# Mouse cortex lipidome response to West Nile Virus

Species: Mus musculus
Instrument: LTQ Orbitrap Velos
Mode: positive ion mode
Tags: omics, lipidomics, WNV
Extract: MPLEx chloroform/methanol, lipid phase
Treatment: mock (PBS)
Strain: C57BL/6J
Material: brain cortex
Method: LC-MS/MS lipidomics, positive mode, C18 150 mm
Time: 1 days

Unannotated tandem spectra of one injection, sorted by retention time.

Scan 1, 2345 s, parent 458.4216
{"Mz": [174.1643,325.2853,326.2685,440.4286,442.2879], "i": [12.9,100.0,6.6,5.3,3.3]}

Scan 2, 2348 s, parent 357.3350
{"Mz": [115.0553,123.0166,143.0709,185.1158,187.9954,189.0448,192.9785,195.0980,205.1191,225.1960,227.2890,245.1259,251.0216,261.1997,265.1896,268.0342,269.0513,281.0829,285.0616,287.2968,293.1785,297.1795,300.0960,300.9697,311.2250,312.1693,315.1835,321.1284,325.2531,339.2842,351.0169], "i": [23.7,2.4,9.2,11.9,3.0,3.6,3.5,6.1,3.4,2.2,3.4,30.9,7.3,7.7,7.4,13.0,21.7,2.9,8.8,5.0,6.1,5.2,5.7,2.0,9.6,5.3,16.1,2.4,2.2,100.0,11.9]}

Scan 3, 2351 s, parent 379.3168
{"Mz": [109.1251,113.0586,127.1316,175.1603,179.1346,201.2140,204.8921,223.2836,225.1401,235.1104,239.2179,246.9375,254.0757,289.3067,292.0522,306.2087,318.7438,322.3164,333.3436,343.4215,361.2522,362.3058,362.9551], "i": [4.0,5.5,6.0,11.6,11.5,8.0,14.3,6.3,31.1,8.2,34.1,5.8,11.0,7.3,4.5,5.2,21.0,3.4,14.6,11.5,100.0,30.2,8.6]}

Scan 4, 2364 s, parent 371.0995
{"Mz": [116.9677,133.0641,149.0444,195.0354,266.9981,268.9492,268.9785,281.0487,285.0087,299.0604,310.9952,339.0350,339.3247,340.3282,355.0686], "i": [11.9,4.2,2.8,59.1,16.3,2.9,3.6,4.1,100.0,4.6,2.5,3.0,85.5,24.8,49.9]}

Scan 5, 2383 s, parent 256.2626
{"Mz": [84.0538,102.0857,111.0976,123.1000,123.9209,133.9825,135.0204,166.1326,195.1486,196.1462,197.1681,199.1866,200.2445,202.1727,206.1977,210.2201,211.0854,214.1068,220.2251,238.1274], "i": [4.9,36.2,4.7,7.3,13.0,5.6,10.1,12.9,10.9,52.3,5.3,10.7,32.5,28.0,6.0,35.9,7.3,26.9,7.4,100.0]}

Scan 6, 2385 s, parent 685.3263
{"Mz": [183.9368,281.8178,283.1223,326.1184,334.4073,341.0561,341.9825,350.7826,355.9626,372.9574,395.0679,409.2863,415.9687,425.3568,429.0558,430.0595,457.3632,489.3419,490.0008,499.3699,513.7684,515.0727,549.8106,553.3248,563.9372,565.5065,572.4211,580.5945,590.3605,602.5413,623.4309,625.3403,637.8688,666.2025,667.3565,668.2970], "i": [2.5,2.8,3.6,4.3,3.7,8.8,4.4,3.4,4.5,3.4,3.5,3.3,3.0,2.5,49.2,100.0,3.0,2.9,5.6,3.3,4.0,2.5,6.0,2.7,2.9,2.6,3.4,3.7,2.6,2.7,2.4,7.9,2.9,6.7,18.0,5.5]}

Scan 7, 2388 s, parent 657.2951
{"Mz": [203.0510,204.0807,255.1377,269.1266,274.0121,275.0977,292.2047,304.8752,357.2930,363.3877,372.1914,385.0354,397.2371,419.3694,427.0405,453.9322,463.4014,470.4493,474.9546,515.4004,530.4863,531.5457,535.3589,537.6718,560.0933,569.5403,599.2599,602.2648,604.3132,611.3646,619.9245,621.4843,622.3799,639.3055,640.1606,642.6147], "i": [6.6,5.2,7.9,3.5,42.1,4.9,52.4,12.6,7.8,4.4,12.8,7.7,3.1,3.0,3.7,15.6,7.1,5.9,12.4,13.1,5.0,6.3,2.7,4.7,12.6,8.9,4.1,10.9,7.0,23.9,5.5,4.1,60.5,100.0,40.5,11.7]}

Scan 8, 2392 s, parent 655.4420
{"Mz": [256.9728,260.0045,283.1196,298.0804,319.1789,329.1785,343.1672,381.0084,393.1708,411.3781,415.3192,417.4155,448.2142,449.2296,453.3132,483.6839,499.2903,505.2686,517.5246,522.6306,525.4724,531.2455,537.1685,568.2761,570.3059,584.1393,595.4239,599.2925,610.7176,613.3447,620.3250,624.1887,625.1019,636.7191,637.3924,638.3010], "i": [13.4,11.9,10.7,12.1,13.1,39.7,13.7,20.6,15.6,14.5,10.3,22.1,14.4,16.5,14.7,21.8,11.9,18.4,12.4,18.2,22.6,28.2,23.0,19.0,83.7,16.1,35.4,58.2,32.4,12.9,16.9,16.7,28.3,35.8,79.6,100.0]}

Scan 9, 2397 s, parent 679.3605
{"Mz": [183.2149,252.1121,293.2170,300.2630,309.2770,325.2112,331.2602,340.0859,341.3291,367.2534,373.2725,397.4247,419.2613,428.0366,443.1688,477.2202,503.3268,525.8178,535.1891,552.2216,581.2697,594.1054,605.5186,606.3768,615.1549,618.5300,619.2890,621.2675,633.5262,634.3873,644.7350,651.5886,660.8457,661.6658,662.4958,670.0264], "i": [14.3,13.6,28.6,13.9,27.3,17.3,22.8,33.4,26.4,31.2,32.1,18.1,20.8,32.0,31.1,23.4,13.7,22.5,16.2,37.1,25.8,30.3,31.3,14.7,33.7,15.9,100.0,82.1,30.5,37.8,17.6,18.4,71.4,18.0,83.0,36.7]}

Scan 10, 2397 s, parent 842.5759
{"Mz": [108.9998,123.0652,138.9517,184.0729,195.0023,199.9210,207.9975,300.8846,307.6919,413.6541,418.3470,502.2993,643.9586,670.4979], "i": [4.4,4.9,5.3,100.0,31.0,5.1,25.5,7.0,6.0,6.0,6.0,5.3,4.8,9.7]}

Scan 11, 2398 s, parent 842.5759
{"Mz": [184.0849,195.0512,227.1596,335.2705,341.1886,381.2427,461.1591,463.9568,487.1777,524.3666,577.2048,635.6165,657.7561,659.4229,662.5466,669.6194,670.5532,671.4009,676.2883,701.5112,702.5236,704.6750,713.9186,716.0515,744.5859,754.8413,755.6692,757.7897,760.9058,782.6664,783.5121,798.3787,799.4232,806.4879,824.6503,825.7573], "i": [4.9,4.1,5.4,6.2,4.7,4.7,4.7,5.6,8.4,12.9,5.5,11.6,21.1,9.0,11.4,10.9,72.7,4.4,4.5,5.8,56.3,5.0,7.7,5.1,9.9,6.0,19.6,7.9,4.5,5.0,5.0,4.3,7.2,8.3,100.0,8.0]}

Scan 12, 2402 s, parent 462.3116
{"Mz": [125.0211,179.0059,206.9896,220.0266,236.1934,254.2137,256.2428,378.4250,444.3113,445.2928], "i": [3.2,5.3,14.0,33.5,7.8,39.4,100.0,2.1,48.7,13.2]}

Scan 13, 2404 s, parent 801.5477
{"Mz": [167.8875,181.9050,184.0728,185.0769,222.9158,254.7926,285.3069,442.9124,481.9527,504.8112,504.8855,521.1605,578.6552,580.9370,592.8569], "i": [4.9,4.2,100.0,13.3,5.5,5.6,5.4,4.8,5.3,5.8,4.5,4.8,6.3,5.6,5.6]}

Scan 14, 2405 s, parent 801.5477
{"Mz": [184.1406,220.0191,302.0821,382.1953,417.2997,461.4059,463.0912,465.1047,482.3553,484.7947,500.1840,505.4503,525.4750,529.0616,595.2485,616.6248,642.5571,645.4645,657.6853,660.5149,677.6913,703.6179,713.4642,716.2118,724.5389,740.3715,741.4293,742.4935,743.5695,745.4772,758.3723,764.6777,769.1823,783.5831,784.3188,801.5403], "i": [4.9,2.9,4.6,5.7,5.9,4.3,11.1,3.6,3.5,7.0,5.9,3.5,7.9,3.6,5.1,7.8,2.9,6.2,3.9,19.3,9.5,12.5,4.1,3.8,12.1,3.6,11.4,21.2,2.6,14.5,5.9,4.6,2.4,23.3,3.9,100.0]}

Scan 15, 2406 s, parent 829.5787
{"Mz": [184.0725,185.0379,207.9971,219.1735,283.1205,362.2916,383.9909,418.2173,490.6002,494.2721], "i": [10.9,6.8,28.6,100.0,8.6,7.4,7.6,6.9,7.2,8.4]}

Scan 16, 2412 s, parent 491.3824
{"Mz": [123.0521,164.8338,179.1456,235.0836,239.1992,253.2256,282.9668,319.3043,341.0495,371.2957,389.4067,391.4270,392.3298,403.1743,413.4989,414.3852,417.4159,421.2843,428.3921,429.4271,431.0882,433.1083,435.3542,437.4407,446.1863,447.0804,449.0344,455.1811,456.3318,473.3440,474.3885,482.6888,491.3789], "i": [2.5,4.2,3.1,3.0,2.3,3.9,4.8,2.1,3.9,7.2,2.7,2.4,3.2,10.0,2.2,2.9,3.3,2.4,2.0,5.2,7.5,7.6,4.5,6.2,59.9,5.9,3.0,3.0,3.8,100.0,21.0,3.3,47.1]}

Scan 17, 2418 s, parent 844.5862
{"Mz": [184.0439,199.2063,227.2262,264.2313,397.2242,445.2136,458.1535,459.2874,473.4876,481.3619,484.3190,502.5953,504.5143,508.3882,520.4802,659.6615,661.4920,677.5181,682.7297,690.7642,691.6071,700.3938,704.3931,721.6942,756.5205,759.3307,784.4670,785.4731,786.3538,789.8425,801.4323,802.5480,812.6274,822.0565,826.5271,827.4432], "i": [4.9,4.0,9.8,20.9,5.3,3.1,8.8,3.4,3.7,5.5,2.9,26.4,4.9,5.3,26.8,43.9,8.6,2.9,7.0,6.2,3.3,4.0,8.2,5.0,3.2,4.3,5.9,100.0,4.9,3.0,11.6,3.1,4.8,4.6,23.2,7.4]}

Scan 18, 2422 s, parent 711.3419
{"Mz": [337.2911,587.5206,590.5959,591.7740,612.6083,613.5259,626.3208,692.8763,694.2605], "i": [5.4,2.1,2.0,3.5,4.2,7.4,15.5,9.0,100.0]}

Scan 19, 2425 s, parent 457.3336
{"Mz": [156.0504,170.0648,174.0771,205.9899,252.3163,254.3042,318.3527,325.3114,374.2495,439.5384,440.3019,441.2737], "i": [3.1,8.0,30.0,19.4,3.9,3.1,4.1,55.1,48.9,3.7,100.0,9.3]}

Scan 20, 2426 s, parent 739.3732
{"Mz": [234.1378,282.3221,313.3376,322.0436,341.2744,375.1966,376.3281,399.2340,400.4312,435.3475,487.3233,537.3713,562.5613,577.6030,584.5991,596.0797,597.4610,598.4908,604.8228,612.2499,618.6830,619.6268,637.6415,641.6422,651.3989,654.2362,655.2073,656.3698,666.6138,682.4310,693.6534,694.5112,707.1403,720.6991,721.5624,722.8331], "i": [17.1,18.0,36.7,23.8,35.7,58.1,33.1,22.9,21.3,16.3,18.9,30.9,18.0,17.9,16.5,15.2,32.0,70.8,23.5,16.7,36.5,28.4,17.5,100.0,16.1,34.4,15.2,15.2,31.9,27.3,44.5,60.9,23.0,41.7,45.2,39.7]}

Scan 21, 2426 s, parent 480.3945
{"Mz": [156.1377,174.1484,175.1513,196.1302,480.4009], "i": [0.7,19.0,0.9,2.4,100.0]}

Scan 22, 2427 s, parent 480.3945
{"Mz": [434.3618,435.3175,462.2753], "i": [18.5,100.0,4.2]}

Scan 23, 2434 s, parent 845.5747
{"Mz": [217.0987,218.1505,219.1766,220.0554,346.2128,347.2832,388.3900,465.1727,506.3264,553.2578,564.4404,565.4161,576.4070,577.2846,627.3339,628.3325,632.3866,633.3586,661.5700,663.7015,688.2949,689.4058,705.6554,723.6841,748.5724,759.5203,760.7017,783.5229,785.4609,786.6135,787.5776,790.4325,803.5154,810.5243,828.5798,829.7410], "i": [15.8,6.8,38.9,19.5,10.3,11.5,3.6,2.9,2.7,2.9,45.2,80.9,6.2,11.3,3.3,2.5,46.6,77.1,100.0,2.3,8.0,26.3,26.4,15.9,13.0,5.9,2.6,3.1,3.9,9.4,48.4,4.5,52.4,4.8,20.2,4.1]}

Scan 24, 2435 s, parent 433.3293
{"Mz": [99.0586,127.0587,141.0759,149.0091,208.9766,210.9759,275.0211,288.0840,289.1110,293.2005,307.1319,320.9911,321.9571,322.9763,415.7529,416.3618], "i": [11.9,53.2,65.9,4.8,2.3,2.5,95.6,5.6,100.0,20.2,18.7,16.4,2.5,13.5,2.7,7.2]}

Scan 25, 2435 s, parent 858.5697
{"Mz": [100.0310,120.9659,184.0719,188.2263,207.9973,243.2103,254.2581,349.2828,418.8947,509.2047,509.8484,539.5667,556.9293,634.3355,651.5331,658.2542,673.5152,691.5464,738.4623,771.4908,780.4189,800.7247], "i": [2.8,19.1,7.1,2.7,100.0,3.6,3.3,2.7,3.4,3.2,3.1,3.3,2.6,2.7,13.7,2.9,30.0,3.2,2.7,5.6,3.2,2.8]}

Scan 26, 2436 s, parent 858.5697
{"Mz": [208.0116,402.2320,651.5262,672.4685,673.5449,691.5063,760.6027,771.5659], "i": [8.5,2.1,16.5,6.4,100.0,2.0,13.5,47.4]}

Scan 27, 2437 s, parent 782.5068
{"Mz": [184.0728,219.1736,260.1636,303.1693,346.1750], "i": [16.5,100.0,46.9,22.4,31.5]}

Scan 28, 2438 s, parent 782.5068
{"Mz": [184.0510,219.0793,260.0922,303.1360,346.1050,564.2905,641.5703,723.4706,782.5017], "i": [2.3,4.5,32.5,7.1,35.0,100.0,3.4,3.5,2.4]}

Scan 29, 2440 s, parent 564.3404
{"Mz": [219.1740,260.1640,346.1754], "i": [100.0,31.9,28.3]}

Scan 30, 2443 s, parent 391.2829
{"Mz": [107.0663,148.9583,167.0568,177.1892,178.1024,189.0928,191.1681,193.2433,230.1199,234.2625,243.1929,261.0043,271.2614,279.1900,284.7548,294.2897,308.2968,347.1887,355.3309,373.3760], "i": [5.2,48.6,28.5,4.8,9.5,13.1,14.6,17.5,17.8,9.1,17.7,64.7,4.6,99.7,8.1,17.9,10.6,6.0,15.7,100.0]}
